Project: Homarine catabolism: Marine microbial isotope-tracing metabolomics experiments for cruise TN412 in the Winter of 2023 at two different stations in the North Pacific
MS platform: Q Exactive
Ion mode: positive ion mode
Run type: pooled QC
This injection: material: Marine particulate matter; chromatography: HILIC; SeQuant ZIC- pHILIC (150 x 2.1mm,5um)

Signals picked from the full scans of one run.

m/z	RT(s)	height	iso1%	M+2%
444.865	344	4.1e4	-	-
528.874	344	4.0e4	-	-
341.036	344	3.7e4	-	-
319.055	345	6.8e4	-	-
234.185	345	5.6e4	-	-
158.081	345	3.3e4	-	-
420.145	346	3.8e4	-	-
192.944	347	1.6e5	-	-
338.901	347	1.4e5	-	-
317.915	347	9.6e4	-	-
362.899	347	5.9e4	-	-
105.045	347	4.4e4	-	-
217.089	347	3.5e4	-	-
489.850	347	3.0e4	-	-
232.937	348	1.7e5	-	-
298.908	348	1.6e5	-	-
213.931	348	1.5e5	-	-
277.922	348	1.1e5	-	-
383.886	348	8.7e4	-	-
404.032	348	3.3e4	-	-
447.877	348	3.2e4	-	-
404.873	349	7.4e4	-	-
423.878	349	3.7e4	-	-
382.891	349	4.3e4	-	-
384.358	349	3.7e4	-	-
140.082	350	1.9e5	-	-
137.082	350	9.6e4	-	-
152.082	350	8.7e4	-	-
136.087	350	8.1e4	-	-
128.082	350	7.8e4	-	-
164.093	350	6.4e4	-	-
148.993	350	6.3e4	-	-
179.093	350	5.5e4	-	-
125.090	350	4.2e4	-	-
220.119	350	4.0e4	-	-
148.087	350	3.7e4	-	-
158.154	350	3.3e4	-	-
103.087	352	2.3e5	-	-
171.138	352	3.9e4	-	-
253.924	353	2.3e5	-	-
112.420	356	5.2e4	-	-
144.069	357	1.7e5	-	-
110.097	359	7.7e4	-	-
315.300	359	4.0e4	-	-
366.373	359	3.6e4	-	-
91.042	359	3.5e4	-	-
654.829	360	3.2e4	-	-
196.083	360	1.9e5	-	-
112.420	360	5.7e4	-	-
235.921	361	3.7e4	-	-
92.058	361	3.2e4	-	-
464.883	362	7.5e4	-	-
244.263	362	3.0e4	-	-
85.077	363	2.9e5	-	-
84.056	363	2.8e5	-	-
136.087	363	2.2e5	-	-
113.071	363	1.7e5	-	-
86.061	363	1.7e5	-	-
126.066	363	1.6e5	-	-
89.071	363	1.6e5	-	-
163.098	363	1.5e5	-	-
117.066	363	1.5e5	-	-
166.098	363	1.2e5	-	-
127.087	363	1.2e5	-	-
111.092	363	1.2e5	-	-
108.056	363	8.7e4	-	-
164.067	363	8.5e4	-	-
100.040	363	7.2e4	-	-
186.944	363	6.9e4	-	-
122.007	363	5.8e4	-	-
129.066	363	4.9e4	-	-
230.140	363	3.5e4	-	-
200.049	364	4.6e4	-	-
114.128	364	3.2e4	-	-
176.035	365	8.1e4	-	-
112.050	366	5.5e4	-	-
199.111	366	3.4e4	-	-
215.088	366	3.3e4	-	-
216.095	367	3.7e4	-	-
77.039	367	3.5e4	-	-
358.918	369	4.2e4	-	-
166.072	369	4.1e4	-	-
126.092	369	4.0e4	-	-
137.082	370	1.4e5	-	-
151.097	370	8.8e4	-	-
136.062	371	2.2e5	-	-
107.071	371	5.7e4	-	-
122.097	371	3.1e4	-	-
261.121	372	1.4e5	-	-
116.107	372	1.1e5	-	-
313.176	372	8.1e4	-	-
486.865	372	7.2e4	-	-
105.074	372	4.8e4	-	-
90.092	373	2.5e5	-	-
91.030	373	9.1e4	-	-
526.883	373	7.5e4	-	-
256.165	373	5.6e4	-	-
343.295	373	4.4e4	-	-
112.025	373	4.0e4	-	-
65.027	373	3.4e4	-	-
212.033	374	1.3e5	-	-
252.928	374	8.1e4	-	-
208.050	374	6.0e4	-	-
274.936	374	5.8e4	-	-
164.136	374	4.9e4	-	-
552.810	374	4.3e4	-	-
106.066	374	4.2e4	-	-
141.066	374	3.3e4	-	-
112.087	375	2.9e5	-	-
101.071	375	2.2e5	-	-
85.077	375	2.1e5	-	-
140.082	375	1.7e5	-	-
160.037	375	1.3e5	-	-
140.062	375	1.2e5	-	-
87.056	375	1.1e5	-	-
117.066	375	9.8e4	-	-
89.071	375	9.7e4	-	-
108.056	375	5.4e4	-	-
329.279	375	4.7e4	-	-
126.066	376	1.2e5	-	-
380.900	376	1.0e5	-	-
166.098	376	8.6e4	-	-
137.636	376	6.2e4	-	-
112.051	376	5.3e4	-	-
138.476	376	5.0e4	-	-
161.096	377	7.0e4	-	-
105.044	377	4.1e4	-	-
89.108	377	3.8e4	-	-
486.839	377	3.5e4	-	-
95.069	377	3.5e4	-	-
142.068	378	9.1e4	-	-
84.048	378	7.9e4	-	-
193.134	378	6.5e4	-	-
383.217	378	6.4e4	-	-
96.081	379	8.6e4	-	-
224.095	379	7.3e4	-	-
424.864	379	5.0e4	-	-
140.107	379	4.9e4	-	-
296.918	380	1.9e5	-	-
203.125	380	1.5e5	-	-
177.055	380	5.5e4	-	-
119.061	380	5.3e4	-	-
234.185	380	4.9e4	-	-
365.207	380	4.0e4	-	-
174.022	380	1.9e5	-	-
284.295	380	1.2e5	-	-
312.040	380	1.0e5	-	-
360.323	380	7.4e4	-	-
383.399	380	6.2e4	-	-
203.131	380	5.5e4	-	-
215.088	380	5.0e4	-	-
236.113	380	4.8e4	-	-
135.102	380	3.5e4	-	-
240.142	381	1.2e5	-	-
91.042	381	4.5e4	-	-
148.080	382	2.8e5	-	-
336.326	382	7.6e4	-	-
146.533	382	7.3e4	-	-
100.086	382	6.4e4	-	-
145.620	382	6.4e4	-	-
235.921	382	3.6e4	-	-
143.072	383	2.9e5	-	-
168.057	383	2.2e5	-	-
208.939	383	6.9e4	-	-
102.059	383	6.8e4	-	-
96.045	383	6.1e4	-	-
93.058	383	5.7e4	-	-
335.978	383	5.5e4	-	-
257.180	383	4.1e4	-	-
100.079	384	1.7e5	-	-
147.076	384	9.5e4	-	-
228.196	384	7.4e4	-	-
167.054	384	6.0e4	-	-
548.865	384	5.1e4	-	-
112.050	384	4.9e4	-	-
362.023	384	4.8e4	-	-
89.060	384	3.6e4	-	-
405.199	385	6.7e4	-	-
227.230	385	3.7e4	-	-
358.918	385	3.7e4	-	-
122.097	386	5.4e4	-	-
105.070	386	4.5e4	-	-
217.089	386	4.0e4	-	-
343.295	387	5.7e4	-	-
158.117	388	1.6e5	-	-
89.108	389	4.9e4	-	-
200.049	390	8.3e4	-	-
256.059	390	6.7e4	-	-
290.269	390	6.0e4	-	-
168.088	390	5.3e4	-	-
492.323	390	4.6e4	-	-
235.921	390	4.0e4	-	-
654.829	390	3.9e4	-	-
253.924	390	3.1e4	-	-
241.155	391	1.3e5	-	-
140.107	391	4.8e4	-	-
171.138	391	4.0e4	-	-
215.077	391	3.9e4	-	-
279.159	391	3.7e4	-	-
107.071	392	4.3e4	-	-
